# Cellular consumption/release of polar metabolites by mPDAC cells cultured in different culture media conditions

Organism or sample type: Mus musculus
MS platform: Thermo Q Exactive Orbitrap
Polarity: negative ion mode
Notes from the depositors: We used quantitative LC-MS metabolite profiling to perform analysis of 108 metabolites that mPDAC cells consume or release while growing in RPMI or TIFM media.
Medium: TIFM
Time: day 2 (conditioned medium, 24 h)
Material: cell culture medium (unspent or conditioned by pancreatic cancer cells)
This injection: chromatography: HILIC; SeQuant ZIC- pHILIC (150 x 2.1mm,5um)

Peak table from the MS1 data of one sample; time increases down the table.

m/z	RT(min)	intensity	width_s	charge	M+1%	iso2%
485.137	7.47	2.4e4	36	-	-	-
196.102	7.47	2.2e4	8	-	-	-
395.976	7.47	2.1e4	8	-	-	-
208.936	7.49	1.6e5	40	-	-	-
313.934	7.49	1.2e5	34	-	-	-
273.885	7.49	1.0e5	55	-	-	-
278.932	7.49	5.3e4	13	-	-	-
136.041	7.49	4.4e4	26	-	-	-
102.020	7.49	4.3e4	10	-	-	-
128.981	7.49	3.9e4	25	-	-	-
189.042	7.49	3.8e4	7	-	-	-
179.087	7.49	2.9e4	13	-	-	-
182.059	7.49	2.8e4	12	-	-	-
428.841	7.49	2.4e4	18	-	-	-
104.027	7.49	2.4e4	7	-	-	-
114.021	7.49	2.2e4	30	-	-	-
336.901	7.51	9.5e4	38	1	29	16
350.864	7.51	9.3e4	36	-	-	-
298.959	7.51	4.2e4	7	-	-	-
362.061	7.51	3.3e4	23	-	-	-
252.095	7.51	3.1e4	13	-	-	-
553.737	7.51	2.3e4	8	-	-	-
124.992	7.53	1.0e5	8	-	-	-
173.083	7.53	5.4e4	12	-	-	-
243.064	7.53	3.8e4	12	-	-	-
335.905	7.53	2.9e4	32	-	-	-
137.942	7.53	2.4e4	32	-	-	-
499.153	7.53	2.2e4	13	-	-	-
209.936	7.53	2.1e4	18	-	-	-
277.966	7.55	8.1e4	23	-	-	-
274.882	7.55	5.5e4	23	-	-	-
94.978	7.55	4.4e4	5	-	-	-
290.896	7.55	3.7e4	26	-	-	-
127.949	7.55	3.4e4	13	-	-	-
330.864	7.55	2.4e4	29	-	-	-
195.907	7.57	2.6e5	75	-	-	-
310.905	7.57	1.7e5	17	-	-	-
254.884	7.57	1.4e5	40	-	-	-
252.886	7.57	1.3e5	37	-	-	-
259.078	7.57	9.9e4	11	1	19	-
292.894	7.57	5.5e4	13	-	-	-
105.937	7.57	5.2e4	61	-	-	-
161.068	7.57	5.0e4	12	-	-	-
234.924	7.57	4.1e4	36	-	-	-
311.904	7.57	4.0e4	12	-	-	-
286.914	7.57	3.9e4	34	-	-	-
332.862	7.57	3.3e4	8	-	-	-
489.071	7.57	2.8e4	7	-	-	-
314.933	7.57	2.2e4	26	-	-	-
174.956	7.59	1.9e5	37	-	-	-
411.093	7.59	8.0e4	20	1	25	-
233.926	7.59	6.1e4	34	-	-	-
236.955	7.59	5.2e4	40	-	-	-
433.045	7.59	3.7e4	10	-	-	-
115.004	7.59	3.2e4	8	-	-	-
414.879	7.59	2.9e4	28	-	-	-
116.960	7.59	2.3e4	8	-	-	-
294.906	7.59	2.2e4	31	-	-	-
343.066	7.59	2.0e4	8	-	-	-
261.139	7.59	2.0e4	12	-	-	-
373.006	7.61	1.1e5	8	-	-	-
298.916	7.61	7.1e4	31	-	-	-
233.976	7.61	3.9e4	17	-	-	-
370.872	7.61	3.0e4	19	1	40	-
311.954	7.61	2.9e4	16	-	-	-
312.902	7.61	2.5e4	31	-	-	-
753.657	7.61	2.2e4	8	-	-	-
91.031	7.61	2.1e4	10	-	-	-
199.039	7.63	2.2e5	12	-	-	-
76.971	7.63	1.9e5	12	-	-	-
166.027	7.63	1.8e5	11	-	-	-
263.146	7.63	9.3e4	12	-	-	-
241.107	7.63	5.5e4	13	-	-	-
259.132	7.63	4.5e4	13	-	-	-
270.113	7.63	3.6e4	16	-	-	-
194.942	7.63	3.4e4	32	-	-	-
220.938	7.63	2.6e4	34	-	-	-
164.037	7.63	2.1e4	23	-	-	-
290.039	7.65	2.6e5	12	1	10	6
128.073	7.65	2.2e5	13	1	10	-
171.068	7.65	1.7e5	14	1	13	-
122.969	7.65	5.6e4	35	-	-	-
423.933	7.65	4.4e4	6	-	-	-
174.964	7.65	4.2e4	17	-	-	-
237.952	7.65	3.7e4	34	-	-	-
197.960	7.65	3.7e4	43	-	-	-
116.067	7.65	3.0e4	12	-	-	-
90.972	7.65	2.7e4	14	-	-	-
336.010	7.65	2.7e4	11	-	-	-
103.023	7.65	2.2e4	10	-	-	-
188.416	7.65	2.2e4	18	-	-	-
75.009	7.67	6.2e4	11	-	-	-
159.068	7.67	4.2e4	20	-	-	-
212.061	7.67	3.6e4	10	-	-	-
86.000	7.67	3.3e4	17	-	-	-
368.017	7.67	2.9e4	12	-	-	-
140.920	7.67	2.7e4	32	-	-	-
380.909	7.67	2.5e4	35	-	-	-
162.044	7.69	1.1e5	13	-	-	-
151.018	7.69	5.0e4	14	-	-	-
141.925	7.69	2.7e4	50	-	-	-
157.027	7.69	2.3e4	10	-	-	-
195.161	7.69	2.3e4	5	-	-	-
155.948	7.69	2.1e4	18	-	-	-
158.047	7.69	2.1e4	7	-	-	-
662.394	7.69	2.0e4	24	-	-	-
121.089	7.71	2.3e5	13	-	-	-
249.105	7.71	4.2e4	12	-	-	-
192.035	7.71	3.4e4	19	-	-	-
117.070	7.71	2.6e4	8	-	-	-
351.074	7.71	2.2e4	12	-	-	-
334.955	7.71	2.1e4	7	-	-	-
151.020	7.73	1.1e5	11	-	-	-
275.937	7.73	2.3e4	43	-	-	-
172.994	7.73	2.3e4	36	-	-	-
151.008	7.73	2.3e4	17	-	-	-
463.206	7.73	2.1e4	12	-	-	-
204.915	7.73	2.0e4	31	-	-	-
215.027	7.75	2.9e4	14	-	-	-
436.861	7.75	2.1e4	28	-	-	-
137.988	7.77	1.5e5	20	-	-	-
151.034	7.77	1.4e5	16	-	-	-
151.032	7.77	1.1e5	13	-	-	-
280.071	7.77	1.1e5	16	1	15	-
151.045	7.77	4.0e4	13	-	-	-
115.005	7.77	3.5e4	13	-	-	-
235.010	7.77	3.5e4	12	-	-	-
164.985	7.77	2.7e4	18	-	-	-
297.920	7.77	2.3e4	28	-	-	-
116.084	7.77	2.1e4	12	-	-	-
213.002	7.79	5.4e4	13	-	-	-
232.952	7.79	4.2e4	16	-	-	-
108.021	7.79	3.5e4	12	-	-	-
290.023	7.79	2.8e4	13	-	-	-
118.928	7.79	2.1e4	25	-	-	-
152.025	7.81	2.3e5	16	1	6	-
173.010	7.81	1.1e5	13	-	-	-
325.044	7.81	7.4e4	8	-	-	-
285.088	7.81	4.2e4	16	-	-	-
244.096	7.81	3.7e4	13	-	-	-
358.883	7.81	3.6e4	31	-	-	-
423.952	7.81	3.5e4	5	-	-	-
384.961	7.81	3.2e4	13	-	-	-
200.097	7.81	2.2e4	13	-	-	-
334.157	7.81	2.1e4	14	-	-	-
428.969	7.81	2.1e4	6	-	-	-
477.221	7.81	2.1e4	13	-	-	-
159.479	7.81	2.1e4	18	-	-	-
156.044	7.81	2.0e4	13	-	-	-
228.934	7.83	5.7e4	32	-	-	-
150.019	7.83	5.6e4	11	-	-	-
230.954	7.83	5.3e4	14	-	-	-
346.942	7.83	2.7e4	12	-	-	-
238.110	7.83	2.2e4	50	-	-	-
256.034	7.85	4.9e4	13	-	-	-
324.994	7.87	2.6e5	17	1	11	-
198.956	7.87	1.3e5	107	-	-	-
210.933	7.87	7.9e4	38	-	-	-
389.161	7.87	6.4e4	17	-	-	-
250.954	7.87	4.5e4	17	-	-	-
173.058	7.87	4.1e4	13	-	-	-
276.534	7.89	3.3e4	13	-	-	-
91.031	7.89	3.1e4	12	-	-	-
115.004	7.89	3.1e4	14	-	-	-
305.032	7.89	3.0e4	8	-	-	-
159.471	7.89	2.7e4	8	-	-	-
156.007	7.89	2.4e4	11	-	-	-
257.927	7.89	2.2e4	29	-	-	-
151.052	7.89	2.1e4	16	-	-	-
184.970	7.91	4.0e4	33	-	-	-
162.962	7.91	3.6e4	31	-	-	-
320.898	7.91	3.5e4	31	-	-	-
120.050	7.91	3.4e4	10	-	-	-
423.964	7.91	3.4e4	8	-	-	-
81.047	7.91	3.0e4	11	-	-	-
323.033	7.91	2.8e4	16	-	-	-
398.876	7.91	2.7e4	7	-	-	-
149.996	7.91	2.1e4	18	-	-	-
282.087	7.93	1.0e5	15	1	10	-
355.069	7.93	5.7e4	8	-	-	-
326.964	7.93	3.2e4	11	-	-	-
154.949	7.95	2.1e5	39	-	-	-
152.997	7.95	9.4e4	12	-	-	-
166.959	7.95	5.8e4	33	-	-	-
333.137	7.95	3.1e4	8	-	-	-
753.670	7.95	2.1e4	7	-	-	-
187.099	7.97	1.3e5	13	1	11	-
288.024	7.97	1.0e5	8	-	-	-
293.040	7.97	3.7e4	7	-	-	-
134.974	7.97	2.9e4	13	-	-	-
265.150	7.97	2.8e4	17	-	-	-
422.607	7.97	2.1e4	6	-	-	-
308.114	7.99	4.3e4	6	-	-	-
283.081	7.99	3.5e4	12	-	-	-
114.052	7.99	3.2e4	6	-	-	-
180.099	7.99	2.9e4	9	-	-	-
416.010	8.01	1.2e5	8	-	-	-
301.128	8.01	1.1e5	12	-	-	-
118.070	8.01	7.5e4	14	-	-	-
340.028	8.01	5.0e4	8	-	-	-
